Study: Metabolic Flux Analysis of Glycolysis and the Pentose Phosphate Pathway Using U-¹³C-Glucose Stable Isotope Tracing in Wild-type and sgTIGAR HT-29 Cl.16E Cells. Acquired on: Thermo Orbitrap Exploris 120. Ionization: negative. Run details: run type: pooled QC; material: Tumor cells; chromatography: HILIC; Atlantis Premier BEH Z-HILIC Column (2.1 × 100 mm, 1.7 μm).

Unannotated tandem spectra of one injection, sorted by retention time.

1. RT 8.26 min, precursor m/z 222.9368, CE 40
Large: 59.0139,74.9908,149.0098,201.0720,202.0788,203.0872. Small: 93.0013,116.9728,141.0168,180.0320,206.9972.

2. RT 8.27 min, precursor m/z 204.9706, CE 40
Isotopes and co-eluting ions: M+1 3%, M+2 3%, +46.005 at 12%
Large: 59.0139,201.0716,202.0788,203.0871. Small: 99.0062.

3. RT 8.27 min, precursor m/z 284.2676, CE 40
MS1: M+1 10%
Large: 201.0717,202.0788,203.0868,284.2675. Small: 61.9884.

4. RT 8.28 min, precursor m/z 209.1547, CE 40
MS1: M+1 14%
Large: 201.0707,202.0788,203.0868,209.1550. Small: 120.0214,120.9197,121.0290,124.9864,202.1029.

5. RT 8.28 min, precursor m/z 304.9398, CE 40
Large: 59.0139,141.0169,201.0716,202.0788,203.0868. Small: 116.9727,198.2310,222.9364.

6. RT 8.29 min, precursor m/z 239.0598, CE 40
Large: 201.0717,202.0788,203.0870,223.0285. Small: 59.0140,74.9910,77.8767,91.0224,93.0015,118.0915,129.9690,149.0098,206.9992.

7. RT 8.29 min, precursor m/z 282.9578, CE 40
Large: 59.0137,78.9594,201.0715,202.0788,203.0873. Small: 118.9702,200.9548,201.0260,243.7821.

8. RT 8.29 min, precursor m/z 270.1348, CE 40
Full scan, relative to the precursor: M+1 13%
Large: 201.0718,202.0788,203.0869.

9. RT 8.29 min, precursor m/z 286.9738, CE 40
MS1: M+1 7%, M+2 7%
Large: 59.0140,201.0706,202.0788,203.0867,204.9710. Small: 105.0885.

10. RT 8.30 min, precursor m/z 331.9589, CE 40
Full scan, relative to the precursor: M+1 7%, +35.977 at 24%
Large: 61.9885,201.0720,202.0788,203.0872. Small: 52.8956,142.8618,143.9919,203.0504,219.8190,249.9559.

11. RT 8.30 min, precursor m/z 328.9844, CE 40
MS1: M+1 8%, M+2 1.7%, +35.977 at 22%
Large: 59.0140,141.0177,201.0713,202.0788,203.0871,246.9816. Small: 115.1465,220.8521.

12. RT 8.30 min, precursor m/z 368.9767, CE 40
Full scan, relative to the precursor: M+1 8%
Large: 59.0139,201.0715,202.0788,203.0871,204.9709. Small: 61.9885,141.0173,142.9603,188.9399,286.9744,288.7597.

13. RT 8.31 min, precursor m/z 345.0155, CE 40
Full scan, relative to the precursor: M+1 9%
Large: 59.0139,141.0171,201.0714,202.0788,203.0869. Small: 88.8792,246.9812.

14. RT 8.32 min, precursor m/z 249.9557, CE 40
Large: 201.0709,202.0788,203.0867. Small: 61.9885,83.1129,220.8544.

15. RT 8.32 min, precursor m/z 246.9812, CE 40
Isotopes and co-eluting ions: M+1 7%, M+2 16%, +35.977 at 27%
Large: 59.0139,141.0172,201.0716,202.0788,203.0869. Small: 182.9881.

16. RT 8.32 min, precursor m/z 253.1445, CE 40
Large: 201.0716,202.0788,203.0867. Small: 209.1547.

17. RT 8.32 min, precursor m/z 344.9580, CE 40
Large: 59.0138,141.0171,201.0709,202.0788,203.0869. Small: 180.9273,203.9943,246.9813.

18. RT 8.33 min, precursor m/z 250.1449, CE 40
Large: 201.0716,202.0788,203.0870,250.1452. Small: 61.9885,77.8941,117.8418,202.0280,202.0572,202.1160.

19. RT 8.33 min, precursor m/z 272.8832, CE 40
Large: 116.9288,201.0715,202.0788,203.0868. Small: 202.0558,272.8838.

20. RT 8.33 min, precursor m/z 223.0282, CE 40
Large: 201.0713,202.0788,203.0869. Small: 74.9908,131.9806.

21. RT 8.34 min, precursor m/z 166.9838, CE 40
Large: 65.0961,68.9959,138.9528,148.9736,166.9843.

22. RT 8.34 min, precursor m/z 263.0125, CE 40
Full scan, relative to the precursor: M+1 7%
Large: 59.0139,141.0170,201.0717,202.0788,203.0873. Small: 166.8752.

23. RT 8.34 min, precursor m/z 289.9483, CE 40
Large: 61.9883,201.0715,202.0788,203.0869. Small: 114.0120.

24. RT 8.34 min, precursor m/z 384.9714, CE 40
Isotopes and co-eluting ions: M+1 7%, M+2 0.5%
Large: 59.0139,141.0171,201.0717,202.0788,203.0867. Small: 116.9728,193.1243,202.9756,222.9374,304.9420.

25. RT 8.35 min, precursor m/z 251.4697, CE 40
Large: 201.0716,202.0788,203.0869. Small: 78.9591,84.9908.

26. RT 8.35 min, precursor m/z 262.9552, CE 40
Large: 59.0138,201.0714,202.0788,203.0869. Small: 141.0170,202.1029.

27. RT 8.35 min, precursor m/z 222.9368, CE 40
Large: 59.0139,74.9908,141.0171,149.0098,201.0717,202.0788,203.0872. Small: 93.0015,116.9725,180.0322,206.9969.

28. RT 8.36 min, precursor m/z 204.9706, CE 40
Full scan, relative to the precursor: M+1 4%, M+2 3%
Large: 59.0139,201.0715,202.0788,203.0871. Small: 61.9885,81.9412,99.0069.

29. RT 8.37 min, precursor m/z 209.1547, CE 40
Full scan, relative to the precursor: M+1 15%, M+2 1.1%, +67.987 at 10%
Large: 201.0717,202.0788,203.0868,209.1546. Small: 121.0297,136.0574,147.8219,202.0560,203.0513.

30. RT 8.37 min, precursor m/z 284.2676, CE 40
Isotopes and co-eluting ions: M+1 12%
Large: 201.0722,202.0788,203.0871,284.2673. Small: 61.9886.

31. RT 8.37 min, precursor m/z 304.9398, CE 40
Large: 59.0139,141.0171,201.0719,202.0788,203.0867. Small: 116.9726,222.9363.

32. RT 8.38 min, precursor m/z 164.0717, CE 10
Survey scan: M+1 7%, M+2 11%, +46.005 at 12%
Large: 147.0455,164.0710.

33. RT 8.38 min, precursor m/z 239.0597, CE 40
Large: 201.0720,202.0788,203.0875,223.0285. Small: 74.0965,74.9908,91.0223,116.9280,149.0103.

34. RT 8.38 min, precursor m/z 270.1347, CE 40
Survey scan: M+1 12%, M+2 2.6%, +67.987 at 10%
Large: 201.0719,202.0788,203.0871. Small: 157.9329.

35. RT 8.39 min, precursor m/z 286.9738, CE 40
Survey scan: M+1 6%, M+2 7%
Large: 59.0139,201.0714,202.0788,203.0864,204.9708. Small: 110.0398.

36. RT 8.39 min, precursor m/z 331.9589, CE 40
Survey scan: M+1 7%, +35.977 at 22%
Large: 61.9884,201.0714,202.0788,203.0869. Small: 143.9919,149.8206,249.9569,301.1909.

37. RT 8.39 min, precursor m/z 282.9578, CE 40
Large: 78.9588,201.0715,202.0788,203.0869. Small: 58.9452,59.0138,73.9763,164.1917,200.9543,201.0253,202.9773.

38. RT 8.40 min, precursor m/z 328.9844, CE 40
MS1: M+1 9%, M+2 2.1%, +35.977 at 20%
Large: 59.0139,141.0170,201.0717,202.0788,203.0870,246.9807. Small: 77.9914,130.0813.

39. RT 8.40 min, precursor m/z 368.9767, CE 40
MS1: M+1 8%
Large: 59.0139,201.0714,202.0788,203.0869,204.9705. Small: 61.9885,99.0067,141.0163,188.9396,286.9756.

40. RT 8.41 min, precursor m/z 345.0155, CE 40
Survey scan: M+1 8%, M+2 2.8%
Large: 59.0138,141.0170,201.0714,202.0788,203.0870. Small: 202.1030,203.0513,246.9804.

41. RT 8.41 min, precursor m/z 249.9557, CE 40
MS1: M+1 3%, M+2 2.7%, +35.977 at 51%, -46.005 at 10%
Large: 61.9885,201.0713,202.0788,203.0872. Small: 133.8998,211.9553.

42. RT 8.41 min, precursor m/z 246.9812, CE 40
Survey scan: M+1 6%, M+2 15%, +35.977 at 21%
Large: 59.0139,141.0171,201.0716,202.0788,203.0869. Small: 203.0536.

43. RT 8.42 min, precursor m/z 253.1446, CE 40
Large: 201.0716,202.0788,203.0870. Small: 209.1548,231.2524.

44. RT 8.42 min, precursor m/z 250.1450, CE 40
Large: 61.9884,201.0715,202.0788,203.0868,250.1447.

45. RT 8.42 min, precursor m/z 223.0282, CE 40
Large: 201.0718,202.0788,203.0869. Small: 149.0108.

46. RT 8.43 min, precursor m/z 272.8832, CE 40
Large: 116.9287,201.0723,202.0788,203.0867. Small: 127.8303,272.8832.

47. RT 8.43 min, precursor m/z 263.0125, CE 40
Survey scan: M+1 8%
Large: 59.0139,201.0717,202.0788,203.0866. Small: 141.0170.

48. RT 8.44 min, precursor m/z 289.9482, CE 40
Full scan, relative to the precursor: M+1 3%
Large: 61.9883,201.0716,202.0788,203.0867.

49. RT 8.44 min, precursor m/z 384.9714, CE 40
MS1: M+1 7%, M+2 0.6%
Large: 201.0716,202.0788,203.0871. Small: 59.0784,137.0432,258.0385.

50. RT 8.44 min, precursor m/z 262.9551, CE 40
Large: 59.0138,201.0715,202.0788,203.0869. Small: 141.0173,180.9264,202.1030.

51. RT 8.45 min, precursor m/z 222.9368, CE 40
Large: 59.0138,74.9908,149.0094,201.0715,202.0788,203.0867,206.9972. Small: 93.0013,116.9725,135.0732,141.0170,180.0317,202.0561,202.1028.

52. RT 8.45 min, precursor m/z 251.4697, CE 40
Large: 84.9908,201.0714,202.0788,203.0871. Small: 78.9593,84.9194,110.0367,125.9317.

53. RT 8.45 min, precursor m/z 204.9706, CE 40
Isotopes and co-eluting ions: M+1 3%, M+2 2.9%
Large: 59.0138,201.0711,202.0788,203.0869. Small: 56.9959,61.9884,74.9627,99.0065,190.1043.

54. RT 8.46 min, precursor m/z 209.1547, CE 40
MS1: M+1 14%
Large: 201.0713,202.0788,203.0867,209.1545. Small: 120.0224,121.0298,202.9765.

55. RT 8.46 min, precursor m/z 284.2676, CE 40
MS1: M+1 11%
Large: 201.0710,202.0788,203.0868,284.2679. Small: 244.0367.

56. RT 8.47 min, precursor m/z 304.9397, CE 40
Large: 59.0139,201.0715,202.0788,203.0871. Small: 116.9728,141.0170,222.9371.

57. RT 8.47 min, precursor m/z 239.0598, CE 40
Large: 201.0716,202.0788,203.0871,223.0286. Small: 74.9908,91.0222,93.0013.

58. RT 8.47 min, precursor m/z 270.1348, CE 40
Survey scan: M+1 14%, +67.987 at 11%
Large: 201.0713,202.0788,203.0864. Small: 245.7619,270.1349.

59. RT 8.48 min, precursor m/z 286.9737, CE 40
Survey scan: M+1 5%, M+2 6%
Large: 59.0140,201.0714,202.0788,203.0869,204.9710. Small: 99.0061.

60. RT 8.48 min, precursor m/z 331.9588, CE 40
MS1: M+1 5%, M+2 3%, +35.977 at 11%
Large: 61.9885,201.0720,202.0788,203.0871. Small: 143.9915,249.9557.
